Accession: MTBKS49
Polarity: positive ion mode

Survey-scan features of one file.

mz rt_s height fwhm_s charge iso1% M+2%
382.606 355 7.2e1 4 - - -
382.105 355 5.6e1 4 - - -
617.264 356 5.0e1 3 - - -
667.265 356 4.4e1 4 - - -
633.274 357 6.8e1 3 - - -
536.044 358 5.9e1 4 - - -
202.128 358 4.7e1 10 - - -
114.961 358 4.7e1 5 - - -
337.108 358 1.8e2 4 - - -
140.953 358 1.0e2 68 - - -
459.132 358 7.5e1 3 - - -
547.058 358 6.6e1 3 - - -
488.136 358 6.5e1 3 - - -
231.974 358 4.9e1 4 - - -
489.138 358 4.5e1 3 - - -
545.063 359 1.1e2 4 - - -
141.962 359 6.7e1 8 - - -
693.289 359 5.6e1 4 - - -
297.084 359 3.9e1 12 - - -
186.979 359 8.7e1 6 - - -
693.277 359 5.1e1 4 - - -
147.935 361 8.0e1 27 - - -
133.977 362 5.2e1 76 - - -
149.934 363 7.9e1 149 - - -
663.268 364 6.0e1 4 - - -
178.992 365 5.5e1 75 - - -
543.211 365 1.8e2 3 - - -
186.977 365 9.6e1 5 - - -
140.995 365 8.9e1 13 - - -
735.291 365 5.2e1 6 - - -
545.252 366 5.5e1 5 - - -
519.186 366 4.1e1 5 - - -
665.285 367 7.5e1 4 - - -
140.992 368 1.1e2 5 - - -
114.959 369 4.1e1 12 - - -
125.966 369 6.6e1 34 - - -
663.273 369 5.8e1 4 - - -
601.274 370 5.0e1 4 - - -
600.275 370 4.3e1 3 - - -
366.126 370 4.1e1 3 2 47 -
690.307 371 9.9e1 5 1 49 -
186.981 371 6.7e1 4 - - -
142.992 371 4.6e1 27 - - -
545.265 372 5.4e1 4 - - -
186.975 373 8.8e1 4 - - -
764.308 373 4.7e1 4 - - -
297.082 373 4.0e1 17 - - -
748.312 374 1.1e2 4 - - -
558.286 374 1.0e2 5 - - -
749.322 374 9.2e1 3 - - -
403.619 374 9.0e1 4 2 55 -
186.981 374 8.3e1 7 - - -
140.952 374 8.1e1 15 - - -
207.068 374 6.5e1 8 - - -
404.620 374 4.5e1 4 - - -
798.325 374 4.3e1 4 - - -
660.300 374 1.6e2 5 - - -
140.997 374 9.4e1 8 - - -
772.318 374 6.9e1 4 - - -
125.968 374 5.5e1 3 - - -
782.313 374 3.9e1 3 - - -
145.956 375 1.1e2 312 - - -
737.325 375 5.5e1 6 - - -
617.298 376 1.1e2 5 - - -
601.142 376 6.5e1 5 - - -
663.284 377 5.8e1 6 - - -
680.292 378 4.8e1 4 - - -
662.276 378 5.7e1 5 - - -
179.108 379 5.8e1 3 - - -
161.099 379 5.5e1 5 - - -
231.976 379 4.6e1 3 - - -
599.135 379 1.4e2 6 - - -
408.994 379 8.5e1 3 - - -
161.097 379 6.5e1 3 - - -
600.130 379 4.7e1 4 - - -
688.292 380 1.2e2 4 1 62 -
140.956 380 1.1e2 14 - - -
191.145 380 9.5e1 3 - - -
712.293 380 9.3e1 3 1 44 -
408.989 380 8.2e1 4 - - -
601.132 380 7.3e1 4 - - -
373.609 380 6.6e1 4 2 44 -
498.264 380 4.8e1 3 - - -
178.991 380 4.4e1 6 - - -
421.188 380 3.9e1 6 - - -
177.056 380 7.3e1 23 - - -
660.287 380 5.7e1 5 - - -
665.290 381 5.4e1 3 - - -
649.296 381 5.6e1 4 - - -
114.961 382 5.2e1 11 - - -
178.994 382 4.8e1 8 - - -
146.065 382 4.5e1 31 - - -
735.297 382 1.4e2 9 - - -
737.307 382 4.5e1 4 - - -
142.987 383 4.8e1 5 - - -
679.299 384 4.6e1 4 - - -
546.227 384 1.5e2 3 - - -
735.800 384 1.0e2 7 1 33 -
763.273 384 4.2e1 4 - - -
764.259 384 4.1e1 4 - - -
599.145 384 4.0e1 3 - - -
601.146 385 1.7e2 4 - - -
603.145 385 9.3e1 3 - - -
211.171 385 7.6e1 4 - - -
602.162 385 4.3e1 4 - - -
390.982 385 4.3e1 3 - - -
140.993 386 9.1e1 12 - - -
139.987 386 6.1e1 7 - - -
142.993 388 4.2e1 9 - - -
750.329 388 1.4e2 3 1 45 19
544.272 388 4.5e1 3 - - -
139.990 389 7.0e1 6 - - -
186.980 390 1.0e2 4 - - -
661.257 390 5.1e1 4 - - -
114.960 391 4.7e1 15 - - -
651.264 391 4.5e1 3 - - -
141.957 392 7.9e1 8 - - -
125.967 392 6.5e1 20 - - -
147.936 394 7.1e1 5 - - -
397.043 394 1.2e2 3 - - -
399.040 394 5.3e1 3 - - -
178.992 395 5.9e1 21 - - -
140.953 395 1.0e2 15 - - -
736.307 395 5.9e1 9 - - -
147.935 396 8.2e1 32 - - -
137.966 396 8.0e1 104 - - -
186.983 396 6.8e1 5 - - -
219.176 397 6.2e1 4 - - -
649.281 397 5.2e1 5 - - -
663.272 398 1.7e2 3 1 42 -
140.997 398 9.5e1 16 - - -
661.250 398 4.3e1 7 - - -
116.966 398 4.1e1 8 - - -
647.276 399 1.0e2 4 1 43 -
631.277 399 4.2e1 6 - - -
206.068 400 6.6e1 3 - - -
100.960 401 4.4e1 27 - - -
644.294 401 4.3e1 5 - - -
140.993 401 8.1e1 5 - - -
644.305 401 5.5e1 5 - - -
186.981 402 7.4e1 3 - - -
140.956 402 9.9e1 5 - - -
133.977 402 6.6e1 74 - - -
141.960 403 7.2e1 28 - - -
675.314 405 1.8e2 5 1 31 -
177.055 405 7.1e1 41 - - -
498.265 406 1.2e2 4 1 35 -
736.307 406 5.3e1 12 - - -
186.973 407 8.9e1 7 - - -
186.977 408 6.9e1 5 - - -
735.297 409 6.1e1 7 - - -
219.176 409 4.2e1 5 - - -
633.263 410 1.7e2 3 1 41 14
112.017 410 1.0e2 4 - - -
154.967 410 6.2e1 5 - - -
735.805 411 5.2e1 6 - - -
209.117 412 1.0e2 4 - - -
186.981 412 7.0e1 3 - - -
135.082 412 6.3e1 4 - - -
449.099 413 8.5e1 3 - - -
119.087 413 5.1e1 4 - - -
617.301 414 4.4e1 3 - - -
579.162 415 4.1e1 4 - - -
125.966 416 7.1e1 114 - - -
137.966 416 7.7e1 54 - - -
140.997 417 7.5e1 4 - - -
158.961 418 8.1e1 5 - - -
188.202 420 5.7e1 4 - - -
140.994 421 1.1e2 28 - - -
186.982 421 6.6e1 6 - - -
201.048 425 1.3e2 3 - - -
178.991 430 5.9e1 58 - - -
154.966 431 6.5e1 4 - - -
142.991 432 5.1e1 14 - - -
209.118 433 1.4e2 4 - - -
177.057 433 5.0e1 6 - - -
135.082 433 1.2e2 4 1 12 -
100.961 434 4.5e1 13 - - -
928.366 435 4.1e1 7 - - -
140.953 436 9.9e1 33 - - -
226.180 438 7.3e1 5 - - -
226.181 438 7.4e1 6 - - -
182.964 438 6.9e1 121 - - -
364.016 439 4.2e1 4 - - -
435.117 440 1.3e2 5 - - -
322.991 440 1.1e2 5 - - -
437.114 440 5.5e1 5 1 42 -
324.988 440 5.2e1 6 - - -
186.984 443 7.0e1 7 - - -
141.959 446 6.4e1 27 - - -
140.952 449 9.3e1 7 - - -
661.255 449 8.2e1 4 - - -
178.994 450 4.4e1 5 - - -
284.965 450 5.8e1 4 - - -
286.959 451 6.0e1 4 - - -
100.960 451 4.1e1 7 - - -
571.259 451 1.0e2 6 1 38 -
220.083 452 2.0e2 5 1 21 -
140.993 452 8.6e1 3 - - -
284.961 452 4.9e1 5 - - -
186.976 454 8.8e1 8 - - -
847.347 454 5.9e1 3 - - -
139.989 455 7.9e1 113 - - -
142.991 455 4.7e1 21 - - -
116.967 455 4.0e1 7 - - -
182.963 455 6.4e1 25 - - -
879.341 456 5.6e1 9 1 58 -
846.339 457 1.2e2 8 1 69 -
114.960 457 4.8e1 58 - - -
140.994 457 8.5e1 6 - - -
227.128 457 5.7e1 5 - - -
140.953 459 9.5e1 125 - - -
186.981 461 8.0e1 5 - - -
140.989 463 1.1e2 4 - - -
147.935 463 9.6e1 49 - - -
142.991 464 5.5e1 24 - - -
253.217 464 4.3e1 7 - - -
178.992 465 5.6e1 106 - - -
186.977 467 8.5e1 9 - - -
158.963 468 7.6e1 12 - - -
100.960 471 4.2e1 5 - - -
140.996 471 8.0e1 5 - - -
154.968 471 6.9e1 37 - - -
147.935 472 8.8e1 11 - - -
133.977 473 6.2e1 35 - - -
140.991 474 1.0e2 4 - - -
154.970 475 6.5e1 7 - - -
137.966 475 7.4e1 72 - - -
158.963 476 7.6e1 41 - - -
141.982 477 4.3e1 7 - - -
140.991 481 1.1e2 13 - - -
521.120 481 9.6e1 8 - - -
186.980 481 9.1e1 19 - - -
182.965 481 5.9e1 6 - - -
408.997 482 5.8e1 6 - - -
523.115 484 4.1e1 9 - - -
125.968 484 6.3e1 4 - - -
100.012 485 1.4e2 483 - - -
177.055 485 6.7e1 36 - - -
177.054 487 5.3e1 10 - - -
114.960 490 4.9e1 23 - - -
661.256 492 4.9e1 11 - - -
100.960 493 3.9e1 12 - - -
186.977 493 7.8e1 4 - - -
228.197 493 5.3e1 11 - - -
149.025 493 5.0e1 66 - - -
186.984 494 6.7e1 5 - - -
637.275 495 6.5e1 7 - - -
114.957 496 4.4e1 6 - - -
465.682 497 7.4e1 12 2 55 -
944.365 497 5.2e1 4 - - -
111.521 497 4.9e1 8 - - -
181.122 498 1.5e2 9 1 12 -
186.979 499 7.3e1 3 - - -
199.135 499 4.5e1 9 - - -
182.965 499 6.4e1 4 - - -
336.026 499 4.6e1 9 - - -
149.934 500 8.8e1 85 - - -
142.991 500 4.8e1 39 - - -
154.968 501 6.6e1 42 - - -
281.173 502 5.8e1 9 - - -
149.935 503 8.9e1 3 - - -
114.961 503 4.5e1 18 - - -
177.055 505 5.3e1 31 - - -
140.995 506 9.0e1 17 - - -
100.961 506 4.2e1 13 - - -
186.980 507 7.4e1 9 - - -
182.962 507 6.0e1 5 - - -
182.964 508 6.4e1 19 - - -
100.957 510 4.3e1 14 - - -
149.026 511 4.0e1 11 - - -
265.105 512 5.9e1 18 - - -
221.176 514 9.0e1 11 - - -
515.181 514 7.1e1 11 - - -
236.165 516 6.2e1 10 - - -
515.685 517 4.1e1 6 - - -
141.957 519 4.5e1 7 - - -
125.967 519 6.1e1 58 - - -
140.992 520 1.1e2 9 - - -
147.935 520 1.1e2 55 - - -
139.989 521 8.4e1 103 - - -
111.521 521 4.2e1 14 - - -
488.660 523 8.2e1 14 - - -
489.162 524 5.1e1 18 - - -
515.185 526 4.1e1 7 - - -
186.981 527 7.4e1 9 - - -
289.295 528 5.7e1 6 - - -
434.156 529 1.0e2 11 2 46 -
435.154 529 5.2e1 11 2 45 -
182.964 529 5.6e1 9 - - -
137.966 530 7.3e1 90 - - -
635.256 532 1.0e2 12 1 45 -
140.997 532 7.3e1 4 - - -
133.977 533 6.1e1 33 - - -
434.154 536 5.9e1 5 - - -
182.963 537 7.1e1 14 - - -
435.159 537 4.3e1 9 - - -
140.995 540 8.7e1 4 - - -
111.521 541 4.8e1 3 - - -
186.980 541 7.7e1 13 - - -
140.991 542 9.8e1 8 - - -
149.025 543 9.9e1 17 - - -
147.935 543 9.6e1 8 - - -
244.265 543 5.9e1 7 - - -
154.968 543 6.7e1 18 - - -
186.979 544 7.0e1 4 - - -
101.073 544 4.3e1 11 - - -
243.886 545 5.5e1 61 - - -
182.965 546 6.1e1 4 - - -
141.958 547 4.7e1 20 - - -
100.961 547 4.4e1 8 - - -
277.178 549 4.7e1 17 - - -
186.981 551 7.4e1 14 - - -
141.982 551 3.9e1 5 - - -
482.675 551 7.4e1 12 2 45 -
142.992 553 4.3e1 26 - - -
100.957 553 4.3e1 5 - - -
138.981 554 1.6e2 439 - - -
182.964 555 7.1e1 14 - - -
133.977 555 6.1e1 9 - - -
289.294 557 1.0e2 12 - - -
147.935 558 9.9e1 20 - - -
244.263 559 5.5e1 11 - - -
635.248 559 4.5e1 4 - - -
140.996 562 9.7e1 16 - - -
141.962 562 3.9e1 4 - - -
482.676 563 5.3e1 6 - - -
942.347 563 4.7e1 21 - - -
635.257 563 6.3e1 15 - - -
482.669 563 5.8e1 12 - - -
100.962 563 4.4e1 11 - - -
182.963 565 6.3e1 30 - - -
141.957 565 4.5e1 10 - - -
158.964 569 5.4e1 7 - - -
142.989 571 4.6e1 17 - - -
125.968 571 5.3e1 17 - - -
114.960 571 4.4e1 83 - - -
154.969 572 5.8e1 65 - - -
313.274 573 5.8e1 16 - - -
464.677 574 1.2e2 8 - - -
149.934 574 9.2e1 103 - - -
472.674 575 5.7e1 22 - - -
308.091 575 4.5e1 17 - - -
178.994 575 4.4e1 14 - - -
182.966 575 5.9e1 5 - - -
158.964 578 5.3e1 19 - - -
100.960 579 4.1e1 13 - - -
125.965 580 3.9e1 7 - - -
480.663 580 4.8e1 5 - - -
637.267 580 4.6e1 6 - - -
480.671 581 4.9e1 3 2 85 -
133.977 581 6.2e1 151 - - -
182.966 582 5.9e1 4 - - -
308.095 582 4.0e1 5 - - -
464.677 583 1.9e2 17 2 53 -
307.085 583 4.9e1 14 - - -
623.286 585 1.2e2 27 - - -
928.369 585 1.1e2 34 - - -
465.679 585 5.2e1 16 - - -
142.992 585 4.6e1 8 - - -
191.178 585 3.9e1 7 - - -
209.191 586 1.8e2 27 1 18 -
140.996 586 9.5e1 10 - - -
313.278 586 5.5e1 4 - - -
929.366 587 6.5e1 21 - - -
186.003 587 4.2e1 4 - - -
141.960 589 4.3e1 9 - - -
142.993 590 4.0e1 7 - - -
158.962 590 3.9e1 5 - - -
186.983 591 7.5e1 58 - - -
929.382 591 5.2e1 6 - - -
465.684 592 4.5e1 9 - - -
313.277 592 5.0e1 3 - - -
415.215 592 4.7e1 8 - - -
142.992 594 4.1e1 20 - - -
100.961 595 4.3e1 14 - - -
622.284 596 1.9e2 43 - - -
313.274 596 5.9e1 30 - - -
465.678 596 3.9e1 11 - - -
464.678 598 1.0e2 6 - - -
111.521 598 5.8e1 6 - - -
158.966 598 4.9e1 12 - - -
125.967 598 4.7e1 16 - - -
465.174 598 6.2e1 2 - - -
316.321 598 4.3e1 5 - - -
319.306 599 8.3e1 19 - - -
338.241 599 4.4e1 3 - - -
346.299 600 8.1e1 7 - - -
210.194 600 4.2e1 6 - - -
481.178 601 4.1e1 10 - - -
346.296 601 9.0e1 6 - - -
199.173 601 5.1e1 12 - - -
153.131 601 4.9e1 17 - - -
353.212 602 1.1e2 24 - - -
111.119 602 8.1e1 25 1 15 -
297.245 602 6.4e1 7 - - -
191.181 602 1.6e2 25 - - -
465.179 602 4.8e1 11 - - -
135.118 603 1.1e2 26 - - -
177.055 603 6.2e1 22 - - -
